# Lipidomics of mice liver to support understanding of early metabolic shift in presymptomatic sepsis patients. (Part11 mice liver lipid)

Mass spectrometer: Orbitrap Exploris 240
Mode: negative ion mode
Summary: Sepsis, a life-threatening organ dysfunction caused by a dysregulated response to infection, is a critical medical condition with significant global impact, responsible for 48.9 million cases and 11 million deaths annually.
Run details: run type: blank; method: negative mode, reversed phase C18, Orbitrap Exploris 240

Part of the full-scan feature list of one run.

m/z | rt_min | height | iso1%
514.893 | 15.63 | 2.3e5 | 9
598.854 | 15.69 | 7.9e4 | -
805.623 | 15.69 | 6.6e4 | -
500.784 | 15.73 | 7.8e4 | -
796.740 | 15.86 | 5.9e4 | -
574.849 | 15.86 | 5.8e4 | -
504.864 | 15.93 | 1.3e5 | -
844.801 | 16.12 | 5.8e4 | -
205.840 | 16.15 | 6.9e4 | -
698.798 | 16.17 | 6.2e4 | -
226.966 | 16.18 | 2.1e5 | -
446.906 | 16.33 | 2.7e5 | -
395.908 | 16.34 | 8.8e4 | -
562.823 | 16.41 | 5.9e4 | -
216.937 | 16.71 | 5.9e4 | -
877.663 | 16.82 | 8.5e4 | 63
491.359 | 16.83 | 2.3e5 | -
718.854 | 16.83 | 1.2e5 | -
919.708 | 16.83 | 1.2e5 | -
786.842 | 16.83 | 7.2e4 | -
734.829 | 16.83 | 5.8e4 | -
377.273 | 16.84 | 2.0e5 | -
666.842 | 16.84 | 6.9e4 | -
436.877 | 16.85 | 1.4e5 | -
708.826 | 16.86 | 1.0e5 | -
920.712 | 16.86 | 9.3e4 | 71
492.362 | 16.86 | 7.1e4 | -
463.896 | 16.88 | 6.6e4 | -
632.809 | 16.89 | 6.0e4 | -
572.852 | 16.96 | 1.3e5 | -
430.928 | 17.15 | 1.1e5 | 28
640.839 | 17.38 | 1.1e5 | -
776.814 | 17.42 | 7.9e4 | -
599.870 | 17.42 | 6.3e4 | -
531.883 | 17.77 | 7.9e4 | -
265.148 | 18.56 | 7.3e4 | -
288.858 | 18.65 | 6.1e4 | -
381.868 | 18.70 | 6.4e4 | -
223.985 | 18.72 | 7.2e4 | -
286.861 | 18.73 | 6.4e4 | -
326.188 | 18.75 | 7.4e4 | -
747.806 | 18.77 | 6.0e4 | -
329.085 | 18.82 | 7.2e4 | -
325.184 | 18.93 | 2.8e5 | -
313.880 | 18.99 | 8.0e4 | -
339.200 | 19.00 | 1.6e5 | 29
303.939 | 19.00 | 5.9e4 | -
297.153 | 19.02 | 1.5e5 | -
212.911 | 19.02 | 9.1e4 | -
449.312 | 19.02 | 5.8e4 | -
298.887 | 19.04 | 1.4e5 | -
421.226 | 19.04 | 1.1e5 | 27
277.184 | 19.07 | 8.9e4 | -
394.891 | 19.10 | 1.2e5 | -
357.877 | 19.15 | 9.6e4 | -
255.922 | 19.18 | 1.2e5 | -
311.169 | 19.19 | 2.7e5 | -
228.903 | 19.21 | 1.1e5 | -
394.890 | 19.27 | 1.0e5 | -
261.892 | 19.27 | 9.1e4 | -
206.994 | 19.27 | 7.6e4 | -
231.932 | 19.31 | 2.7e5 | -
379.156 | 19.33 | 1.0e5 | -
201.941 | 19.35 | 5.8e4 | -
291.200 | 19.37 | 6.6e4 | -
243.953 | 19.40 | 8.9e4 | -
394.891 | 19.43 | 1.5e5 | -
326.904 | 19.43 | 9.4e4 | -
350.928 | 19.45 | 7.1e4 | -
384.897 | 19.49 | 6.0e4 | -
391.897 | 19.52 | 1.4e5 | -
393.171 | 19.56 | 1.0e5 | -
384.862 | 19.60 | 7.2e4 | -
462.879 | 19.60 | 6.0e4 | -
585.830 | 19.61 | 7.4e4 | -
271.921 | 19.67 | 6.2e4 | -
299.919 | 19.68 | 1.5e5 | 21
205.840 | 19.72 | 7.2e4 | -
207.837 | 19.72 | 6.6e4 | -
229.921 | 19.72 | 6.4e4 | -
263.889 | 19.72 | 5.9e4 | -
239.949 | 19.73 | 6.1e4 | -
554.890 | 19.74 | 6.2e4 | -
394.891 | 19.76 | 2.1e5 | -
326.903 | 19.76 | 1.2e5 | -
628.795 | 19.82 | 5.8e4 | -
201.071 | 19.84 | 1.0e5 | -
626.798 | 19.84 | 6.9e4 | -
517.842 | 19.87 | 7.3e4 | -
407.187 | 19.89 | 6.0e4 | -
313.078 | 19.92 | 5.8e4 | -
394.890 | 19.93 | 1.9e5 | -
258.916 | 19.93 | 7.0e4 | -
384.862 | 19.93 | 6.4e4 | -
500.853 | 19.96 | 1.6e5 | -
342.969 | 19.98 | 7.3e4 | -
459.884 | 19.99 | 1.3e5 | -
762.773 | 20.03 | 6.5e4 | -
258.916 | 20.10 | 7.0e4 | -
725.876 | 20.13 | 5.8e4 | -
570.837 | 20.15 | 1.3e5 | -
856.765 | 20.17 | 7.8e4 | -
325.906 | 20.18 | 8.7e4 | -
654.798 | 20.19 | 6.4e4 | -
257.919 | 20.19 | 6.0e4 | -
458.867 | 20.21 | 8.8e4 | -
694.786 | 20.22 | 6.3e4 | -
679.819 | 20.22 | 6.1e4 | -
229.921 | 20.22 | 6.1e4 | -
419.319 | 20.22 | 5.9e4 | -
323.909 | 20.24 | 1.8e5 | -
665.844 | 20.26 | 6.3e4 | -
364.877 | 20.31 | 1.3e5 | -
469.913 | 20.32 | 2.5e5 | -
636.827 | 20.33 | 1.7e5 | -
935.795 | 20.34 | 5.8e4 | -
611.832 | 20.35 | 6.9e4 | -
731.833 | 20.37 | 1.3e5 | -
502.850 | 20.37 | 1.2e5 | -
522.914 | 20.41 | 5.9e4 | -
230.900 | 20.43 | 8.2e4 | -
584.814 | 20.46 | 7.4e4 | -
696.782 | 20.46 | 7.3e4 | -
376.903 | 20.49 | 1.5e5 | -
546.932 | 20.52 | 5.9e4 | -
595.859 | 20.53 | 1.7e5 | -
652.802 | 20.54 | 7.5e4 | -
621.861 | 20.56 | 9.6e4 | -
558.811 | 20.56 | 7.1e4 | -
560.808 | 20.56 | 6.6e4 | -
432.865 | 20.59 | 1.3e5 | -
721.804 | 20.59 | 7.7e4 | -
663.846 | 20.60 | 1.6e5 | -
910.774 | 20.60 | 6.1e4 | -
410.956 | 20.63 | 6.6e4 | -
333.938 | 20.64 | 3.5e5 | -
653.817 | 20.65 | 8.3e4 | -
265.951 | 20.67 | 2.7e5 | -
461.159 | 20.71 | 7.0e4 | -
537.901 | 20.72 | 2.6e5 | -
815.792 | 20.72 | 6.4e4 | -
401.925 | 20.74 | 2.3e5 | -
764.769 | 20.74 | 6.0e4 | -
394.891 | 20.77 | 2.5e5 | -
326.903 | 20.77 | 1.3e5 | -
384.862 | 20.77 | 9.7e4 | -
434.862 | 20.77 | 9.5e4 | -
462.879 | 20.77 | 9.3e4 | -
316.874 | 20.77 | 6.1e4 | -
656.813 | 20.77 | 5.9e4 | -
788.777 | 20.80 | 7.4e4 | -
935.795 | 20.83 | 6.9e4 | -
381.958 | 20.83 | 6.4e4 | -
529.869 | 20.86 | 6.8e4 | -
704.814 | 20.89 | 1.4e5 | 25
366.874 | 20.89 | 7.5e4 | -
312.172 | 20.89 | 6.5e4 | -
204.940 | 20.90 | 8.8e4 | -
789.791 | 20.90 | 6.4e4 | -
326.903 | 20.93 | 1.2e5 | -
376.952 | 20.93 | 6.6e4 | -
391.004 | 20.93 | 5.9e4 | -
240.929 | 20.94 | 1.8e5 | -
561.840 | 20.94 | 7.1e4 | -
306.919 | 20.95 | 6.4e5 | -
367.906 | 20.95 | 3.4e5 | 20
296.890 | 20.95 | 1.9e5 | -
527.872 | 20.95 | 1.5e5 | -
706.812 | 20.95 | 1.0e5 | -
629.827 | 20.95 | 7.1e4 | -
238.932 | 20.97 | 5.2e5 | -
442.894 | 20.97 | 4.7e5 | -
435.894 | 20.97 | 2.6e5 | -
308.916 | 20.97 | 2.4e5 | -
503.881 | 20.97 | 2.4e5 | -
568.840 | 20.97 | 1.7e5 | -
638.824 | 20.97 | 1.1e5 | -
840.788 | 20.97 | 1.1e5 | -
493.852 | 20.97 | 8.2e4 | -
502.137 | 20.97 | 7.8e4 | -
374.906 | 20.98 | 4.4e5 | -
673.875 | 20.98 | 2.0e5 | -
444.891 | 20.98 | 1.7e5 | -
774.800 | 20.98 | 9.1e4 | -
908.776 | 20.98 | 9.0e4 | -
553.874 | 20.98 | 7.5e4 | -
720.790 | 20.98 | 7.2e4 | -
578.869 | 20.99 | 6.7e5 | 11
646.856 | 20.99 | 5.2e5 | 15
510.881 | 20.99 | 5.2e5 | -
605.888 | 20.99 | 2.5e5 | -
512.878 | 20.99 | 1.8e5 | -
741.860 | 20.99 | 1.7e5 | -
809.846 | 20.99 | 1.6e5 | -
772.802 | 20.99 | 1.4e5 | -
526.855 | 20.99 | 1.3e5 | -
760.836 | 20.99 | 1.2e5 | -
556.874 | 20.99 | 1.2e5 | -
707.844 | 20.99 | 1.1e5 | -
867.805 | 20.99 | 1.0e5 | -
877.833 | 20.99 | 9.3e4 | -
420.899 | 20.99 | 7.4e4 | -
580.913 | 20.99 | 7.1e4 | -
528.852 | 20.99 | 6.2e4 | -
714.843 | 21.00 | 4.9e5 | -
782.830 | 21.00 | 3.8e5 | -
439.888 | 21.00 | 3.1e5 | -
850.818 | 21.00 | 3.0e5 | 22
371.901 | 21.00 | 2.7e5 | -
575.863 | 21.00 | 2.5e5 | -
507.876 | 21.00 | 1.9e5 | -
716.841 | 21.00 | 1.8e5 | -
986.793 | 21.00 | 1.8e5 | -
594.842 | 21.00 | 1.7e5 | -
624.862 | 21.00 | 1.4e5 | -
203.074 | 21.00 | 1.4e5 | -
215.868 | 21.00 | 1.2e5 | -
352.912 | 21.00 | 1.2e5 | -
692.848 | 21.00 | 1.2e5 | -
1044.750 | 21.00 | 1.0e5 | -
284.924 | 21.00 | 9.8e4 | -
1060.729 | 21.00 | 9.8e4 | -
689.847 | 21.00 | 9.3e4 | -
1132.799 | 21.00 | 8.8e4 | -
896.812 | 21.00 | 8.7e4 | -
966.737 | 21.00 | 8.2e4 | -
694.847 | 21.00 | 8.2e4 | -
227.495 | 21.00 | 7.3e4 | -
475.886 | 21.00 | 7.3e4 | -
611.861 | 21.00 | 6.0e4 | -
656.885 | 21.01 | 1.7e6 | 11
202.079 | 21.01 | 1.3e6 | 13
860.847 | 21.01 | 6.1e5 | 17
634.890 | 21.01 | 5.2e5 | 22
928.835 | 21.01 | 4.3e5 | -
203.087 | 21.01 | 3.3e5 | -
838.853 | 21.01 | 2.9e5 | 26
343.995 | 21.01 | 2.7e5 | 17
906.840 | 21.01 | 2.4e5 | -
643.850 | 21.01 | 2.2e5 | -
974.827 | 21.01 | 2.1e5 | -
639.856 | 21.01 | 1.6e5 | -
402.884 | 21.01 | 1.6e5 | -
824.809 | 21.01 | 1.5e5 | -
779.825 | 21.01 | 1.3e5 | -
920.805 | 21.01 | 1.3e5 | -
664.827 | 21.01 | 1.2e5 | -
810.837 | 21.01 | 1.1e5 | -
936.780 | 21.01 | 1.1e5 | -
727.811 | 21.01 | 1.1e5 | -
1054.781 | 21.01 | 1.0e5 | -
1048.760 | 21.01 | 1.0e5 | -
983.786 | 21.01 | 9.7e4 | -
354.909 | 21.01 | 9.7e4 | -
893.808 | 21.01 | 8.7e4 | -
1120.758 | 21.01 | 8.7e4 | -
1200.788 | 21.01 | 8.4e4 | -
800.804 | 21.01 | 8.3e4 | -
830.824 | 21.01 | 8.1e4 | -
543.874 | 21.01 | 6.2e4 | -
762.836 | 21.01 | 6.2e4 | -
248.960 | 21.02 | 3.0e6 | 5
316.948 | 21.02 | 2.7e6 | 6
588.897 | 21.02 | 2.3e6 | 11
520.910 | 21.02 | 2.2e6 | 10
452.922 | 21.02 | 2.1e6 | 10
362.941 | 21.02 | 1.5e6 | 18
724.872 | 21.02 | 1.1e6 | 14
294.953 | 21.02 | 9.8e5 | 20
792.860 | 21.02 | 9.7e5 | 16
566.903 | 21.02 | 6.1e5 | 28
468.896 | 21.02 | 4.9e5 | -
876.821 | 21.02 | 4.8e5 | -
770.865 | 21.02 | 4.8e5 | 27
498.915 | 21.02 | 4.6e5 | 22
702.877 | 21.02 | 4.6e5 | 29
944.809 | 21.02 | 2.9e5 | -
996.822 | 21.02 | 2.6e5 | -
1012.796 | 21.02 | 2.6e5 | -
918.806 | 21.02 | 2.3e5 | -
1122.767 | 21.02 | 1.7e5 | -
844.803 | 21.02 | 1.6e5 | -
1070.759 | 21.02 | 1.6e5 | 42
847.811 | 21.02 | 1.6e5 | 69
711.837 | 21.02 | 1.5e5 | -
1138.748 | 21.02 | 1.5e5 | 87
1006.779 | 21.02 | 1.4e5 | -
756.822 | 21.02 | 1.4e5 | 75
571.868 | 21.02 | 1.3e5 | -
1028.771 | 21.02 | 1.3e5 | 71
784.830 | 21.02 | 1.3e5 | -
980.778 | 21.02 | 1.3e5 | -
1142.755 | 21.02 | 1.1e5 | -
1116.748 | 21.02 | 1.1e5 | -
828.824 | 21.02 | 1.0e5 | -
961.792 | 21.02 | 1.0e5 | -
1194.764 | 21.02 | 9.9e4 | -
924.756 | 21.02 | 9.8e4 | -
347.003 | 21.02 | 9.7e4 | -
960.784 | 21.02 | 9.6e4 | -
868.791 | 21.02 | 9.3e4 | -
843.820 | 21.02 | 9.0e4 | -
379.931 | 21.02 | 7.4e4 | -
515.897 | 21.02 | 7.4e4 | -
775.832 | 21.02 | 6.6e4 | -
778.816 | 21.02 | 6.1e4 | -
404.882 | 21.02 | 5.9e4 | -
1004.766 | 21.02 | 5.9e4 | -
478.920 | 21.02 | 5.9e4 | -
384.935 | 21.03 | 1.8e6 | 9
604.871 | 21.03 | 7.2e5 | -
672.859 | 21.03 | 6.5e5 | -
740.846 | 21.03 | 6.0e5 | -
536.884 | 21.03 | 5.9e5 | -
718.854 | 21.03 | 5.5e5 | 25
808.833 | 21.03 | 5.4e5 | -
430.928 | 21.03 | 5.2e5 | 17
854.828 | 21.03 | 5.1e5 | 33
786.841 | 21.03 | 4.7e5 | 33
922.817 | 21.03 | 3.4e5 | 22
802.816 | 21.03 | 2.8e5 | 31
798.810 | 21.03 | 2.6e5 | -
866.797 | 21.03 | 2.6e5 | -
990.804 | 21.03 | 2.3e5 | 36
332.922 | 21.03 | 2.3e5 | -
776.815 | 21.03 | 2.0e5 | -
1064.810 | 21.03 | 1.6e5 | -
1080.783 | 21.03 | 1.5e5 | -
201.071 | 21.03 | 1.5e5 | -
882.774 | 21.03 | 1.5e5 | -
1126.780 | 21.03 | 1.5e5 | -
552.858 | 21.03 | 1.4e5 | -
1074.768 | 21.03 | 1.3e5 | -
988.793 | 21.03 | 1.2e5 | -
396.891 | 21.03 | 1.2e5 | -
620.846 | 21.03 | 1.2e5 | -
915.798 | 21.03 | 1.2e5 | 77
818.791 | 21.03 | 1.1e5 | -
1096.756 | 21.03 | 9.5e4 | -
795.799 | 21.03 | 9.5e4 | -
939.798 | 21.03 | 7.5e4 | -
410.933 | 21.03 | 7.4e4 | -
732.817 | 21.03 | 7.0e4 | -
476.921 | 21.03 | 5.8e4 | -
582.880 | 21.04 | 6.6e5 | -
650.867 | 21.04 | 5.6e5 | 18
310.931 | 21.04 | 4.1e5 | -
598.854 | 21.04 | 2.4e5 | -
734.828 | 21.04 | 2.0e5 | 33
400.909 | 21.04 | 1.9e5 | -
928.773 | 21.04 | 1.8e5 | -
870.802 | 21.04 | 1.8e5 | 63
996.759 | 21.04 | 1.5e5 | -
688.833 | 21.04 | 1.3e5 | -
764.848 | 21.04 | 1.3e5 | -
1018.751 | 21.04 | 1.2e5 | -
1058.791 | 21.04 | 1.1e5 | -
900.822 | 21.04 | 1.1e5 | -
766.850 | 21.04 | 9.1e4 | -
408.934 | 21.04 | 7.8e4 | -
614.897 | 21.04 | 6.1e4 | -
226.966 | 21.05 | 9.9e5 | 16
378.918 | 21.05 | 7.2e5 | 5
514.893 | 21.05 | 6.6e5 | -
446.905 | 21.05 | 4.5e5 | -
934.786 | 21.05 | 2.5e5 | -
730.823 | 21.05 | 2.4e5 | -
666.841 | 21.05 | 1.9e5 | -
1002.775 | 21.05 | 1.7e5 | -
792.798 | 21.05 | 1.6e5 | -
560.886 | 21.05 | 1.5e5 | -
1086.738 | 21.05 | 1.4e5 | -
708.830 | 21.05 | 1.3e5 | -
912.790 | 21.05 | 1.3e5 | -
712.838 | 21.05 | 1.3e5 | -
780.825 | 21.05 | 1.2e5 | -
914.788 | 21.05 | 1.1e5 | -
832.835 | 21.05 | 1.1e5 | -
886.780 | 21.05 | 7.3e4 | -
846.803 | 21.05 | 7.1e4 | -
254.917 | 21.06 | 3.1e5 | -
322.904 | 21.06 | 3.1e5 | -
662.841 | 21.06 | 2.7e5 | -
594.855 | 21.06 | 2.4e5 | -
390.892 | 21.06 | 2.4e5 | -
860.786 | 21.06 | 1.9e5 | -
610.828 | 21.06 | 1.3e5 | -
814.788 | 21.06 | 1.3e5 | -
746.801 | 21.06 | 1.1e5 | -
474.853 | 21.06 | 1.1e5 | -
804.770 | 21.06 | 7.4e4 | -
1064.748 | 21.06 | 7.2e4 | -
968.811 | 21.06 | 7.1e4 | -
1020.750 | 21.06 | 6.8e4 | -
826.816 | 21.06 | 6.0e4 | -
526.867 | 21.07 | 2.5e5 | -
458.880 | 21.07 | 2.5e5 | -
724.810 | 21.07 | 1.5e5 | -
572.855 | 21.07 | 1.4e5 | -
678.815 | 21.07 | 1.3e5 | -
